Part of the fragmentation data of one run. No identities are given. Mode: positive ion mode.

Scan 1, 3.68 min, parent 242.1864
72.0446 [17] 72.0810 [40]
85.0749 [57] 99.0874 [14]
114.0881 [88] 129.1004 [125]
198.1602 [427] 212.1758 [5]
242.1864 [1000]

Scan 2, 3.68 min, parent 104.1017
58.0655 [152] 59.0733 [6]
60.0811 [266] 60.9868 [10]
78.9971 [10] 97.0034 [14]
104.1016 [1000]

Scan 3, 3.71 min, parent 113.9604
55.0546 [47] 67.0544 [41]
68.0497 [97] 69.0701 [282]
70.0653 [30] 71.0857 [44]
72.0809 [61] 72.9373 [1000]
79.0543 [443] 86.0952 [29]
90.9451 [228] 96.0773 [315]
97.0606 [139] 113.9603 [91]

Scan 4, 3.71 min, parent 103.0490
53.0390 [200] 55.0183 [8]
56.9652 [21] 57.0339 [12]
59.0689 [12] 68.9350 [18]
71.9520 [17] 77.0387 [17]
81.0330 [23] 84.9585 [297]
85.0272 [18] 86.0952 [14]
95.0457 [119] 103.0490 [1000]

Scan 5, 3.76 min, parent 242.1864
72.0446 [17] 72.0809 [33]
85.0748 [58] 99.0874 [20]
100.0713 [16] 114.0881 [82]
129.1004 [134] 143.1179 [11]
198.1602 [423] 242.1863 [1000]

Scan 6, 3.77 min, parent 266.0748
72.9373 [194] 84.9585 [141]
90.9451 [106] 91.0516 [153]
103.0489 [75] 120.0782 [1000]
176.0158 [913] 190.0587 [830]
192.0380 [70] 208.0058 [58]
222.0213 [80] 237.9084 [265]
238.0161 [702] 255.9188 [58]

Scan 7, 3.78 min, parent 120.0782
53.0696 [5] 64.9396 [6]
65.0286 [6] 68.9356 [8]
79.0542 [8] 91.0516 [34]
93.0665 [102] 98.0495 [6]
103.0489 [477] 118.0618 [7]
120.0782 [1000]

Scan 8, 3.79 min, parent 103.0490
52.9647 [8] 53.0390 [186]
55.0183 [13] 65.0708 [8]
68.9356 [19] 71.9521 [10]
72.0161 [9] 77.0387 [13]
81.0329 [19] 84.9585 [187]
87.8751 [8] 95.0457 [152]
95.1325 [8] 103.0490 [1000]

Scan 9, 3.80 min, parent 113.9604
67.0545 [38] 68.0497 [81]
69.0701 [291] 70.0654 [29]
71.0493 [31] 71.0857 [27]
72.0809 [30] 72.9373 [1000]
79.0543 [409] 86.0952 [42]
90.9451 [200] 96.0773 [303]
97.0606 [107] 113.9604 [82]

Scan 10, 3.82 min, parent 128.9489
55.0546 [563] 55.9348 [942]
57.0702 [177] 69.0337 [192]
69.0701 [612] 69.9342 [397]
73.0649 [182] 83.0849 [708]
87.9427 [485] 88.9665 [191]
105.9505 [476] 111.0763 [190]
123.9639 [212] 128.9489 [1000]

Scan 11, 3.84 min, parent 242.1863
70.0653 [8] 72.0445 [21]
72.0809 [51] 84.0796 [6]
85.0748 [66] 99.0873 [22]
100.0713 [61] 113.1031 [13]
114.0880 [99] 129.1003 [130]
143.1180 [30] 198.1601 [451]
210.0873 [9] 242.1863 [1000]

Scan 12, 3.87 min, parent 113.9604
55.0182 [42] 55.0546 [33]
67.0545 [33] 68.0497 [56]
69.0701 [329] 71.0857 [48]
72.0810 [34] 72.9373 [1000]
79.0543 [517] 90.9451 [198]
96.0773 [310] 97.0605 [111]
113.9604 [102]

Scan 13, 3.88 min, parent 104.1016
58.0655 [167] 59.0733 [8]
60.0811 [287] 60.9868 [6]
62.9293 [7] 78.9970 [11]
97.0034 [24] 104.1017 [1000]

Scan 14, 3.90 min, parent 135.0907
55.9348 [12] 79.0543 [45]
91.0516 [547] 93.0665 [24]
105.0653 [6] 107.0445 [46]
107.0809 [38] 118.0617 [135]
119.0579 [6] 135.0908 [1000]

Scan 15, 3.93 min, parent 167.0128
84.9585 [395] 93.0665 [11]
102.9650 [46] 104.0523 [46]
107.0809 [15] 108.0477 [18]
120.0782 [148] 121.0815 [1000]
125.9845 [17] 132.0516 [35]
135.0908 [12] 143.9968 [11]

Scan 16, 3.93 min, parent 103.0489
53.0390 [127] 56.9651 [50]
57.0339 [17] 58.0655 [16]
59.0689 [24] 71.9520 [67]
72.0446 [16] 81.0329 [15]
81.9603 [20] 84.9585 [1000]
85.0272 [50] 86.0953 [37]
95.0457 [65] 103.0490 [648]

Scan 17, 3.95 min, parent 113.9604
55.0547 [55] 67.0545 [41]
68.0497 [70] 69.0701 [359]
71.0857 [39] 72.0809 [46]
72.9373 [1000] 79.0543 [452]
86.0588 [32] 86.0952 [28]
90.9451 [198] 96.0773 [323]
97.0606 [126] 113.9604 [127]

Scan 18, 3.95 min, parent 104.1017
58.0655 [148] 59.0733 [6]
60.0811 [257] 60.9868 [6]
62.9293 [6] 78.9970 [10]
97.0034 [19] 104.1016 [1000]

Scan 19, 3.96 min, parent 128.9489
55.0547 [475] 55.9348 [925]
69.0337 [126] 69.0701 [682]
69.9342 [334] 73.0650 [120]
83.0850 [559] 84.0796 [161]
87.9427 [439] 88.9665 [212]
105.9505 [303] 111.0764 [132]
123.9641 [147] 128.9489 [1000]

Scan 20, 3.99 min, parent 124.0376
59.9436 [11] 68.0497 [16]
78.0339 [8] 79.0542 [6]
80.0495 [92] 82.0727 [7]
96.0409 [115] 109.0482 [18]
112.0352 [84] 124.0375 [1000]

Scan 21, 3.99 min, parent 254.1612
70.0653 [62] 90.9740 [12]
98.0557 [56] 125.0692 [92]
166.1339 [12] 167.1179 [163]
194.1288 [89] 195.1129 [1000]
237.1346 [47] 254.1611 [868]

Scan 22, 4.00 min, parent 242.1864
72.0445 [18] 72.0809 [55]
74.0601 [6] 85.0748 [74]
99.0873 [14] 100.0713 [22]
113.1032 [6] 114.0881 [91]
129.1004 [123] 143.1179 [10]
171.1492 [8] 198.1602 [343]
210.0875 [16] 242.1863 [1000]

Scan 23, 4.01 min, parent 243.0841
55.0546 [35] 84.0796 [46]
85.0749 [13] 113.0168 [1000]
113.0556 [11] 114.0881 [11]
121.0622 [61] 128.0688 [34]
129.1004 [17] 130.1047 [11]
153.0522 [39] 199.1634 [67]
211.1077 [12] 243.0840 [705]

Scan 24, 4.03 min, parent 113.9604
55.0183 [23] 55.0546 [49]
67.0545 [45] 68.0497 [61]
69.0701 [419] 71.0857 [34]
72.0809 [43] 72.9373 [1000]
79.0543 [471] 86.0952 [39]
90.9451 [228] 96.0773 [331]
97.0606 [99] 113.9604 [115]

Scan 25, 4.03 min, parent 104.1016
58.0655 [146] 60.0811 [271]
60.9868 [10] 78.9971 [13]
97.0034 [19] 98.9990 [6]
104.1017 [1000]

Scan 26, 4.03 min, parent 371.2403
73.0469 [11] 91.0548 [17]
118.0828 [936] 125.0692 [13]
167.1179 [22] 194.1288 [52]
195.1129 [477] 237.1345 [19]
254.1611 [1000] 285.0093 [11]

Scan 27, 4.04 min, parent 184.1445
60.0811 [43] 70.0653 [328]
72.0445 [123] 72.0809 [205]
72.9373 [40] 82.0646 [49]
86.0952 [178] 96.0408 [38]
112.0716 [283] 113.9603 [36]
114.0881 [1000] 124.9981 [162]
125.1056 [508] 184.1445 [733]

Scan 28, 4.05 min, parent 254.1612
70.0653 [73] 98.0558 [56]
125.0692 [95] 166.1339 [16]
167.1179 [175] 194.1288 [92]
195.1129 [1000] 237.1345 [40]
254.1612 [715]

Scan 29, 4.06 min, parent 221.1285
57.0703 [42] 90.9740 [108]
107.0808 [37] 109.0973 [41]
111.0764 [87] 121.0622 [69]
137.0962 [40] 153.0911 [44]
165.0911 [39] 175.1482 [59]
176.1071 [48] 193.1588 [81]
203.1179 [1000] 221.1286 [962]

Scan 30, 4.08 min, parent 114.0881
55.0546 [13] 67.0544 [13]
68.0497 [17] 69.0701 [81]
71.0856 [7] 72.0809 [10]
72.9373 [242] 79.0543 [129]
84.0796 [11] 86.0952 [9]
90.9451 [43] 96.0773 [86]
97.0606 [21] 114.0881 [1000]

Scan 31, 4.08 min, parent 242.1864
60.0447 [6] 70.0653 [5]
72.0445 [19] 72.0809 [49]
85.0748 [79] 99.0873 [8]
100.0713 [11] 111.0876 [6]
114.0881 [102] 129.1004 [121]
143.1178 [5] 171.1492 [8]
198.1601 [227] 242.1863 [1000]

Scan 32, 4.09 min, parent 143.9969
57.9352 [82] 58.9430 [226]
74.0602 [69] 84.0797 [72]
84.9585 [410] 85.0272 [78]
88.0739 [78] 98.0557 [171]
102.0862 [101] 114.9530 [207]
115.9609 [82] 116.9685 [1000]
117.9762 [94] 126.0354 [84]

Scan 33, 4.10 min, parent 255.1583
70.0653 [52] 71.0686 [24]
98.0557 [41] 99.0590 [28]
125.0691 [52] 126.0725 [49]
167.1179 [59] 167.1370 [12]
168.1212 [133] 194.1288 [18]
195.1128 [214] 195.1320 [76]
196.1161 [1000] 238.1378 [45]

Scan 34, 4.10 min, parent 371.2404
58.0655 [11] 118.0827 [983]
125.0690 [14] 167.1179 [41]
194.1287 [69] 195.1128 [556]
237.1344 [24] 254.1610 [1000]

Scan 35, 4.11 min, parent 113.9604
55.0182 [23] 55.0546 [52]
67.0545 [45] 68.0497 [67]
69.0701 [326] 71.0857 [43]
72.0809 [42] 72.9373 [1000]
79.0543 [497] 86.0952 [45]
90.9451 [200] 96.0773 [285]
97.0605 [121] 113.9604 [102]

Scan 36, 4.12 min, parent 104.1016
58.0655 [172] 59.0733 [6]
60.0811 [259] 60.9868 [7]
78.9971 [10] 97.0034 [18]
104.1016 [1000]

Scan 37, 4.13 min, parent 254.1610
70.0653 [55] 98.0557 [54]
125.0692 [94] 167.1179 [155]
194.1288 [104] 195.1129 [1000]
237.1346 [46] 254.1612 [999]

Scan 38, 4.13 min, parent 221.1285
57.0703 [43] 90.9740 [117]
109.0972 [52] 111.0764 [97]
121.0622 [70] 134.0591 [37]
137.0962 [47] 153.0911 [55]
165.0911 [46] 175.1482 [63]
176.1070 [49] 193.1588 [87]
203.1179 [1000] 221.1285 [828]

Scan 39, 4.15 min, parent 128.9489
55.0546 [466] 55.9348 [914]
57.0703 [134] 69.0337 [96]
69.0701 [553] 69.9342 [230]
83.0850 [601] 87.9426 [365]
88.9666 [105] 105.9505 [391]
111.0765 [106] 112.1081 [98]
123.9640 [210] 128.9489 [1000]

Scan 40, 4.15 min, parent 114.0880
55.0546 [7] 67.0545 [10]
68.0497 [12] 69.0701 [87]
71.0857 [6] 72.0809 [14]
72.9373 [234] 79.0543 [115]
86.0952 [9] 90.9451 [48]
96.0773 [84] 97.0607 [22]
114.0881 [1000]

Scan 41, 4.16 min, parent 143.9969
58.9429 [84] 69.0701 [52]
70.0653 [65] 74.0601 [72]
84.0432 [1000] 84.9585 [230]
88.0738 [52] 98.0558 [97]
98.0670 [58] 98.0920 [49]
114.9529 [102] 116.9685 [507]
117.9762 [77] 120.9623 [49]

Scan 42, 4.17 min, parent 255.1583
70.0653 [55] 71.0686 [24]
98.0558 [41] 99.0591 [31]
125.0692 [59] 126.0725 [57]
167.1180 [52] 168.1213 [149]
194.1289 [15] 195.1129 [214]
195.1322 [76] 196.1162 [1000]
238.1379 [46] 255.1581 [107]

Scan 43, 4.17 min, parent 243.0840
55.0547 [54] 72.0810 [58]
84.0796 [282] 85.0748 [87]
113.0168 [1000] 114.0880 [101]
115.0915 [71] 128.0688 [152]
129.1004 [97] 130.1048 [93]
183.1129 [67] 198.1602 [58]
199.1634 [247] 243.0840 [668]

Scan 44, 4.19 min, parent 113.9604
55.0182 [30] 55.0546 [33]
67.0545 [39] 68.0496 [82]
69.0701 [393] 71.0493 [30]
71.0857 [37] 72.0809 [44]
72.9373 [1000] 79.0543 [539]
90.9450 [186] 96.0772 [353]
97.0606 [164] 113.9604 [87]

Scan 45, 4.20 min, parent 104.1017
58.0655 [129] 59.0733 [6]
60.0811 [256] 62.9294 [5]
78.9971 [10] 97.0034 [18]
104.1017 [1000]

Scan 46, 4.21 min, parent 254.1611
70.0653 [59] 98.0558 [59]
125.0692 [89] 166.1339 [15]
167.1179 [173] 194.1289 [72]
195.1129 [1000] 237.1348 [35]
254.1612 [824]

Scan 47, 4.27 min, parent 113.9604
55.0182 [45] 55.0546 [45]
67.0544 [48] 68.0497 [69]
69.0701 [367] 71.0856 [30]
72.0445 [35] 72.0810 [34]
72.9372 [1000] 79.0543 [477]
90.9450 [209] 96.0773 [303]
97.0606 [111] 113.9604 [113]

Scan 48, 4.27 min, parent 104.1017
58.0655 [128] 60.0811 [282]
60.9867 [6] 78.9970 [9]
97.0033 [15] 104.1016 [1000]

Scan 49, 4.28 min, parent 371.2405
73.0469 [17] 91.0547 [30]
118.0828 [873] 125.0691 [11]
167.1178 [20] 194.1287 [43]
195.1128 [398] 237.1342 [15]
254.1611 [1000] 285.0096 [22]
371.2399 [11]

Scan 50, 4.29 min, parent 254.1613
70.0653 [63] 98.0558 [52]
100.0713 [10] 125.0692 [82]
167.1180 [156] 194.1288 [96]
195.1129 [1000] 237.1346 [42]
254.1612 [841]

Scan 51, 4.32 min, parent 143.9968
56.0498 [29] 58.9430 [57]
69.0701 [20] 84.0432 [1000]
84.0796 [24] 84.9584 [100]
85.0272 [20] 98.0558 [29]
102.0862 [19] 114.9530 [66]
115.9607 [25] 116.0672 [48]
116.9685 [189] 117.9762 [29]

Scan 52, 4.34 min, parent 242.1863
70.0653 [6] 72.0445 [15]
72.0809 [50] 84.0795 [12]
85.0748 [62] 99.0873 [15]
100.0349 [11] 100.0713 [20]
114.0880 [88] 129.1003 [125]
182.1290 [6] 198.1601 [311]
210.1237 [12] 242.1862 [1000]

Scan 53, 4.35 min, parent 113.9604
55.0182 [42] 67.0544 [42]
68.0497 [54] 69.0701 [351]
71.0857 [51] 72.0444 [31]
72.0809 [48] 72.9372 [1000]
79.0542 [518] 86.0952 [33]
90.9451 [192] 96.0772 [338]
97.0605 [119] 113.9603 [103]

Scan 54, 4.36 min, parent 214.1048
51.0234 [13] 53.0390 [410]
55.0182 [17] 55.0866 [11]
57.0702 [77] 72.0809 [37]
77.0386 [30] 81.0329 [43]
95.0456 [298] 105.0401 [105]
141.0004 [1000] 158.0270 [650]
182.0924 [29] 214.1048 [114]

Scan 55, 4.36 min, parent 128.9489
55.0546 [424] 55.9348 [1000]
57.0702 [101] 69.0337 [147]
69.0701 [596] 69.9341 [395]
73.0649 [90] 83.0849 [600]
87.9426 [381] 88.9664 [111]
105.9504 [354] 112.1080 [125]
123.9639 [259] 128.9489 [899]

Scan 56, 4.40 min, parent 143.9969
58.9429 [161] 69.0700 [102]
70.0653 [158] 84.0432 [806]
84.9585 [391] 85.0271 [112]
98.0557 [106] 98.0669 [93]
113.0251 [78] 114.9529 [211]
115.9608 [116] 116.9685 [1000]
117.9762 [81] 126.0353 [75]

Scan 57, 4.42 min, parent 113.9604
55.0546 [57] 67.0544 [42]
68.0497 [72] 69.0701 [383]
71.0493 [39] 72.0809 [67]
72.9372 [1000] 79.0542 [528]
86.0587 [27] 86.0951 [46]
90.9450 [155] 96.0772 [340]
97.0605 [174] 113.9604 [118]

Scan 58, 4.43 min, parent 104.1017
58.0655 [140] 59.0732 [8]
60.0811 [265] 60.9867 [8]
78.9970 [11] 97.0033 [11]
104.1016 [1000]

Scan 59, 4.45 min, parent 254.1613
70.0653 [62] 90.9740 [27]
98.0557 [54] 100.0713 [24]
125.0691 [93] 166.1338 [15]
167.1179 [154] 194.1288 [91]
195.1128 [1000] 212.1392 [10]
237.1346 [51] 254.1611 [989]

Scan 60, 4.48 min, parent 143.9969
57.9352 [73] 58.9430 [156]
60.0446 [69] 69.0700 [70]
74.0601 [76] 75.9455 [83]
84.0432 [404] 84.9585 [369]
85.0272 [98] 98.0558 [75]
114.9528 [182] 115.9606 [122]
116.9685 [1000] 117.9763 [125]

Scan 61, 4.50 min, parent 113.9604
55.0546 [38] 67.0544 [52]
68.0496 [91] 69.0700 [372]
70.0652 [25] 71.0856 [32]
72.0809 [78] 72.9372 [1000]
79.0542 [529] 86.0952 [53]
90.9450 [213] 96.0772 [318]
97.0605 [154] 113.9603 [105]

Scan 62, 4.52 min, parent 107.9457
53.0390 [87] 56.9651 [23]
58.0655 [29] 67.0544 [53]
71.9294 [942] 72.9373 [243]
80.0495 [1000] 89.9373 [705]
90.9451 [150] 91.0516 [29]
92.0549 [51] 93.0539 [56]
96.0409 [53] 107.9457 [964]

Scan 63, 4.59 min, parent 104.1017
58.0655 [113] 59.0733 [7]
60.0811 [253] 60.9867 [6]
78.9970 [9] 97.0034 [20]
104.1016 [1000]

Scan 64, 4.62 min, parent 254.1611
70.0653 [70] 84.9585 [16]
90.9740 [68] 98.0557 [54]
100.0713 [29] 125.0691 [80]
166.1338 [14] 167.1178 [161]
194.1288 [98] 195.1128 [1000]
237.1346 [50] 254.1611 [966]

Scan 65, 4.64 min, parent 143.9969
58.9430 [162] 69.0701 [75]
70.0652 [72] 84.0432 [119]
84.9585 [340] 85.0272 [105]
98.0557 [258] 98.9570 [90]
113.9604 [98] 114.9529 [167]
115.9607 [98] 116.9685 [1000]
117.9763 [150] 132.9655 [57]

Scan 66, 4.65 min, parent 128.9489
55.0546 [462] 55.9348 [900]
59.0495 [131] 69.0337 [127]
69.0701 [505] 69.9341 [364]
73.0649 [137] 83.0849 [476]
84.0795 [122] 87.9426 [423]
105.9504 [404] 111.0764 [146]
123.9639 [188] 128.9489 [1000]

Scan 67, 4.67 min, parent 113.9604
55.0546 [51] 67.0544 [41]
68.0497 [60] 69.0701 [362]
71.0493 [32] 71.0857 [27]
72.0809 [50] 72.9373 [1000]
79.0543 [528] 86.0952 [46]
90.9451 [210] 96.0773 [368]
97.0606 [144] 113.9604 [101]

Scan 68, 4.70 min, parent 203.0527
84.9585 [20] 86.0952 [153]
94.0253 [56] 121.0370 [110]
131.0442 [17] 132.1010 [160]
139.0503 [23] 140.0343 [67]
153.0659 [48] 154.0499 [288]
157.0607 [36] 157.1335 [30]
171.0764 [139] 203.0526 [1000]

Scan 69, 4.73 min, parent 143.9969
58.9430 [186] 84.0432 [201]
84.0795 [114] 84.9585 [455]
85.0272 [62] 85.0636 [90]
88.0738 [87] 98.0557 [258]
98.9572 [64] 114.9529 [176]
115.9607 [119] 116.9685 [1000]
117.9763 [162] 132.9659 [69]

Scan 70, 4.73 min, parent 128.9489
55.0546 [458] 55.9348 [804]
69.0700 [588] 69.9341 [292]
73.0649 [174] 83.0849 [579]
84.0795 [132] 87.9426 [415]
88.9665 [159] 105.9504 [315]
111.0763 [120] 112.1079 [99]
123.9638 [192] 128.9489 [1000]

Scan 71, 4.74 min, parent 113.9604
55.0182 [42] 55.0546 [45]
67.0544 [53] 68.0497 [77]
69.0701 [419] 71.0857 [46]
72.0809 [73] 72.9373 [1000]
79.0543 [581] 86.0952 [49]
90.9450 [220] 96.0773 [343]
97.0605 [149] 113.9605 [106]

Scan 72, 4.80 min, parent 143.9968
58.9429 [204] 69.0700 [143]
74.0601 [130] 84.0431 [195]
84.0795 [135] 84.9584 [530]
85.0271 [133] 85.0635 [206]
88.0738 [187] 98.0557 [176]
114.9528 [192] 115.9606 [132]
116.9685 [1000] 117.9762 [182]

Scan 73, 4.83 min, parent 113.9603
55.0182 [40] 55.0546 [43]
67.0544 [56] 68.0497 [58]
69.0700 [402] 71.0856 [44]
72.0809 [63] 72.9372 [1000]
79.0542 [554] 86.0952 [46]
90.9450 [246] 96.0772 [363]
97.0605 [178] 113.9604 [112]

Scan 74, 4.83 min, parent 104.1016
58.0655 [125] 59.0733 [8]
60.0811 [250] 60.9868 [9]
78.9971 [11] 97.0033 [15]
104.1016 [1000]

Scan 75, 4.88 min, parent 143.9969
57.9352 [118] 58.9430 [212]
74.0602 [80] 84.0432 [119]
84.0796 [150] 84.9585 [365]
85.0271 [91] 85.0636 [190]
98.0557 [141] 114.9530 [207]
115.9608 [96] 116.9685 [1000]
117.9762 [84] 132.9661 [68]

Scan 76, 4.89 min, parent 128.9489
55.0546 [462] 55.9348 [783]
59.0495 [99] 69.0701 [476]
69.9342 [286] 70.9420 [122]
83.0849 [462] 87.9426 [408]
88.9665 [141] 105.9505 [327]
111.0764 [163] 112.1079 [106]
123.9640 [193] 128.9489 [1000]

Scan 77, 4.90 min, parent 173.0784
60.0447 [13] 72.0445 [63]
72.0809 [248] 72.9373 [12]
90.9451 [13] 113.1032 [47]
114.0881 [1000] 131.1170 [465]
156.1385 [10] 173.0785 [33]

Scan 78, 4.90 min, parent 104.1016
58.0655 [137] 59.0733 [8]
60.0811 [278] 60.9868 [10]
62.9293 [7] 78.9970 [11]
97.0033 [18] 104.1016 [1000]

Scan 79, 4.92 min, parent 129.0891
55.0546 [551] 55.9348 [1000]
57.0703 [156] 59.0495 [195]
69.0701 [609] 69.9342 [571]
70.9420 [170] 73.0649 [131]
83.0850 [693] 87.9426 [496]
88.9665 [183] 105.9505 [514]
123.9639 [221] 129.0891 [190]

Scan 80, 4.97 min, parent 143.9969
57.9352 [89] 58.9430 [177]
84.0432 [123] 84.0796 [105]
84.9585 [537] 85.0636 [191]
98.0558 [93] 102.0861 [85]
102.9510 [83] 114.9528 [219]
115.9608 [153] 116.9685 [1000]
117.9763 [120] 132.9660 [94]

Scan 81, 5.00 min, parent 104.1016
58.0655 [130] 59.0733 [6]
60.0811 [263] 60.9868 [8]
62.9293 [7] 78.9970 [11]
97.0034 [18] 104.1016 [1000]

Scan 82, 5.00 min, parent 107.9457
53.0390 [63] 56.9652 [29]
67.0545 [43] 71.9295 [1000]
72.9373 [294] 80.0495 [830]
81.0441 [26] 89.9373 [629]
90.9451 [127] 91.0516 [22]
92.0549 [55] 93.0539 [66]
96.0409 [67] 107.9457 [921]

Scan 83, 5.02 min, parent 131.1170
60.0447 [14] 71.9294 [814]
72.0445 [33] 72.0809 [166]
72.9372 [259] 89.9372 [1000]
90.9006 [21] 90.9451 [62]
97.9477 [16] 107.9457 [757]
113.9604 [31] 114.0880 [191]
125.9591 [345] 131.1167 [16]

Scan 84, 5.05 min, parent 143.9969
58.9430 [218] 75.9454 [75]
84.0431 [102] 84.0796 [105]
84.9584 [379] 85.0271 [119]
85.0635 [123] 88.0737 [85]
98.0556 [116] 98.0670 [72]
114.9529 [189] 115.9606 [125]
116.9684 [1000] 117.9763 [148]

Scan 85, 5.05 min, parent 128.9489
55.0546 [500] 55.9348 [879]
57.0702 [106] 59.0495 [81]
69.0701 [674] 69.9341 [320]
70.9419 [86] 83.0849 [649]
87.9426 [511] 88.9665 [156]
105.9505 [406] 112.1080 [115]
123.9639 [167] 128.9489 [1000]

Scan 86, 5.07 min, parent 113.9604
55.0546 [47] 67.0545 [33]
68.0497 [45] 69.0701 [459]
71.0857 [29] 72.0809 [39]
72.9372 [1000] 79.0542 [523]
86.0588 [30] 86.0952 [36]
90.9450 [239] 96.0773 [330]
97.0605 [161] 113.9604 [107]

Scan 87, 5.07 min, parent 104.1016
58.0655 [121] 59.0733 [8]
60.0811 [264] 60.9868 [6]
78.9970 [11] 97.0034 [12]
104.1016 [1000]

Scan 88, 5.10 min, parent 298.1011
84.9585 [65] 153.0397 [25]
164.0317 [51] 196.0581 [24]
207.0378 [37] 221.0533 [74]
223.0689 [319] 239.0638 [505]
248.0643 [51] 249.0482 [43]
255.0952 [73] 266.0747 [225]
280.0905 [299] 298.1010 [1000]

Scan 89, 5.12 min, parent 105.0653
51.0234 [7] 53.0390 [79]
77.0387 [9] 79.0542 [327]
81.0329 [10] 95.0456 [50]
103.0489 [249] 105.0653 [1000]

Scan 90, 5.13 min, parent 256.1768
60.0559 [31] 70.0653 [36]
72.0809 [50] 84.9585 [19]
98.0557 [172] 99.0873 [19]
124.1103 [44] 127.0847 [59]
152.1070 [80] 168.1496 [18]
169.1335 [432] 197.1284 [814]
239.1501 [111] 256.1767 [1000]

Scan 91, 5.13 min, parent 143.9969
58.9430 [137] 69.0700 [111]
74.0601 [77] 74.9376 [71]
84.0431 [108] 84.0796 [113]
84.9584 [331] 85.0635 [115]
98.0558 [106] 102.9510 [68]
114.9528 [234] 115.9607 [97]
116.9685 [1000] 117.9763 [128]

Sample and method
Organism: Caenorhabditis elegans
Mass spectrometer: Q Exactive HF
Study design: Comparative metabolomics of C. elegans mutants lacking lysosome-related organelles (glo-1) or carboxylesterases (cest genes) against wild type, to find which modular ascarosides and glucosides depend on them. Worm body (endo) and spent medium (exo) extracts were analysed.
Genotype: cest-33 mutant
Method: positive ion mode
Material: worm body (endo-metabolome)
Project: Modular metabolite assembly in C. elegans depends on carboxylesterases and formation of lysosome-related organelles
Tags: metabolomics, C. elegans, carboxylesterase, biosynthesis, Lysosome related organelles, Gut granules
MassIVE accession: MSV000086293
